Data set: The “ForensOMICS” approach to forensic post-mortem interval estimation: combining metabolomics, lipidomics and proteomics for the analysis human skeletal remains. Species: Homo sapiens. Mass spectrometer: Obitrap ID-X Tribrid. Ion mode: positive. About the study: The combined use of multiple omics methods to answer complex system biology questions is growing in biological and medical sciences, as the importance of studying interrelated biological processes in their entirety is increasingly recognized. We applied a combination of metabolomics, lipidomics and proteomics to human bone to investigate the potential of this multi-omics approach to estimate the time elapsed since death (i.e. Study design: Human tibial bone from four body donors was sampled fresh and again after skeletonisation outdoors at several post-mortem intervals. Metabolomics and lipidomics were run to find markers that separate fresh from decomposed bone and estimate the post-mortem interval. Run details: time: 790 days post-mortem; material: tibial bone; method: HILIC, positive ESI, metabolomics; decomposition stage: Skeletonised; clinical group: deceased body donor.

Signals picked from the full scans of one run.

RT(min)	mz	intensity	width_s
8.84	316.1970	6.0e4	5
8.85	228.1448	1.2e5	4
8.85	558.3230	5.2e4	5
8.86	358.2191	5.6e4	7
8.86	399.2348	4.6e4	6
8.87	223.1071	1.9e5	4
8.87	276.1368	8.0e4	4
8.87	384.2237	7.8e4	3
8.87	294.1417	5.8e4	5
8.88	279.1419	2.1e5	5
8.88	220.9339	5.1e4	9
8.89	373.2191	6.0e4	5
8.89	596.3389	5.8e4	5
8.90	402.2339	6.8e4	4
8.90	267.1422	5.8e4	6
8.91	281.9037	1.5e5	9
8.91	417.8790	1.0e5	5
8.91	349.8914	8.7e4	8
8.91	424.8964	4.8e4	6
8.92	689.8271	6.9e4	8
8.92	485.8660	4.6e4	3
8.93	132.1015	6.2e4	6
8.94	131.0811	1.7e5	5
8.94	370.2195	5.1e4	5
8.95	489.2423	2.9e5	3
8.95	359.2396	2.5e5	3
8.95	287.1818	2.0e5	3
8.95	167.0786	1.8e5	5
8.95	518.2687	1.8e5	3
8.95	907.3248	1.7e5	5
8.95	217.1041	1.7e5	5
8.95	489.2060	1.5e5	3
8.95	393.2092	1.5e5	5
8.95	376.1954	1.5e5	2
8.95	437.2350	1.4e5	3
8.95	975.3124	1.4e5	5
8.95	324.1634	1.3e5	3
8.95	447.2319	1.2e5	3
8.95	305.1563	1.2e5	5
8.95	261.1301	1.2e5	4
8.95	349.1827	1.2e5	6
8.95	205.0690	1.1e5	3
8.95	226.1657	1.1e5	2
8.95	212.1000	1.0e5	3
8.95	173.4593	1.0e5	3
8.95	393.2243	1.0e5	4
8.95	435.2320	9.3e4	4
8.95	421.2167	9.3e4	3
8.95	449.2112	8.8e4	3
8.95	173.0779	8.3e4	6
8.95	525.2866	7.9e4	5
8.95	481.2610	7.7e4	6
8.95	560.2431	7.7e4	3
8.95	465.2451	7.6e4	3
8.95	441.2967	6.5e4	3
8.95	482.1671	6.4e4	4
8.95	500.9047	6.1e4	7
8.95	569.3128	5.3e4	3
8.95	538.3087	5.3e4	2
8.95	649.2900	5.3e4	3
8.95	281.1577	5.2e4	11
8.95	441.2555	5.1e4	4
8.95	548.2790	5.0e4	3
8.95	420.1847	5.0e4	2
8.95	238.1155	4.9e4	5
8.95	639.9444	4.7e4	5
8.95	260.1709	4.7e4	3
8.95	738.8351	4.6e4	2
8.96	140.0678	1.0e5	3
8.96	357.1530	9.8e4	3
8.96	364.1949	6.5e4	3
8.96	380.1902	6.0e4	3
8.96	280.1260	5.3e4	2
8.96	334.1476	4.9e4	3
8.97	941.3184	1.6e5	6
8.97	873.3310	1.5e5	6
8.97	805.3442	1.2e5	6
8.97	668.8682	5.2e4	5
8.98	253.1264	2.9e5	3
8.98	736.8555	2.3e5	6
8.98	499.9037	1.7e5	7
8.98	839.3375	1.6e5	5
8.98	173.4624	9.9e4	6
8.98	161.1028	7.6e4	5
8.98	771.3503	7.5e4	6
8.98	737.3569	6.2e4	5
8.98	188.1388	4.9e4	4
9.00	608.8751	1.1e5	5
9.00	757.8140	8.7e4	4
9.00	825.8011	7.3e4	4
9.00	896.7937	6.5e4	4
9.00	908.8277	6.1e4	7
9.00	901.8080	5.9e4	3
9.00	893.7882	5.6e4	2
9.00	961.7758	4.8e4	4
9.01	553.8526	1.2e5	4
9.01	621.8399	9.2e4	4
9.01	420.8844	8.7e4	6
9.01	556.8580	7.5e4	4
9.01	692.8325	6.9e4	4
